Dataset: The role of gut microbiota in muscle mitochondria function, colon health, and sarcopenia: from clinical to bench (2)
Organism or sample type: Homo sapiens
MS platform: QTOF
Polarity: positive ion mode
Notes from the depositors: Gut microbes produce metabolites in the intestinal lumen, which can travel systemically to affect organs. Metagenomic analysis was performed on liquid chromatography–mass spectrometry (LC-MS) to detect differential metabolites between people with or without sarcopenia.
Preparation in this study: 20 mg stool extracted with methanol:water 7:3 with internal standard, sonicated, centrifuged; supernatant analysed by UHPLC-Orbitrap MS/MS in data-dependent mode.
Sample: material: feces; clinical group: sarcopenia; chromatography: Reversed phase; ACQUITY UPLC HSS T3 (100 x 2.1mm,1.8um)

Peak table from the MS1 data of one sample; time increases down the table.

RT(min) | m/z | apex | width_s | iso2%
10.08 | 437.339 | 3.0e2 | 4 | -
10.08 | 595.396 | 1.3e3 | 3 | -
10.08 | 299.258 | 1.1e3 | 4 | -
10.08 | 559.396 | 8.7e2 | 7 | -
10.08 | 301.253 | 5.2e2 | 6 | -
10.08 | 746.525 | 3.1e2 | 2 | -
10.08 | 597.447 | 2.9e2 | 5 | -
10.09 | 505.349 | 7.9e2 | 10 | -
10.09 | 561.397 | 5.4e2 | 8 | -
10.09 | 456.337 | 4.7e2 | 6 | -
10.10 | 517.371 | 7.9e2 | 7 | -
10.10 | 486.326 | 3.8e2 | 6 | -
10.12 | 702.498 | 5.6e2 | 3 | -
10.13 | 688.519 | 3.5e2 | 5 | -
10.13 | 471.306 | 2.6e2 | 4 | -
10.13 | 485.322 | 1.2e3 | 9 | -
10.13 | 658.472 | 7.6e2 | 3 | -
10.13 | 273.221 | 7.2e2 | 3 | -
10.13 | 104.993 | 3.7e2 | 9 | -
10.13 | 463.340 | 3.4e2 | 3 | -
10.14 | 459.272 | 4.4e2 | 4 | -
10.14 | 439.303 | 4.2e2 | 9 | -
10.14 | 663.430 | 3.0e2 | 2 | -
10.15 | 614.446 | 1.1e3 | 3 | -
10.15 | 445.331 | 9.8e2 | 9 | -
10.15 | 344.315 | 9.0e2 | 4 | -
10.16 | 529.889 | 5.7e2 | 40 | -
10.16 | 619.402 | 3.5e2 | 2 | -
10.17 | 473.344 | 1.1e3 | 6 | -
10.17 | 340.248 | 1.1e3 | 2 | -
10.17 | 408.374 | 4.7e2 | 2 | -
10.18 | 429.319 | 1.6e3 | 6 | -
10.18 | 570.420 | 6.3e2 | 4 | -
10.18 | 469.392 | 6.1e2 | 8 | -
10.18 | 323.221 | 4.5e2 | 2 | -
10.18 | 239.148 | 3.3e2 | 3 | -
10.18 | 575.386 | 3.1e2 | 8 | -
10.19 | 87.044 | 1.3e3 | 18 | -
10.19 | 385.292 | 7.7e2 | 6 | -
10.19 | 163.133 | 4.1e2 | 14 | -
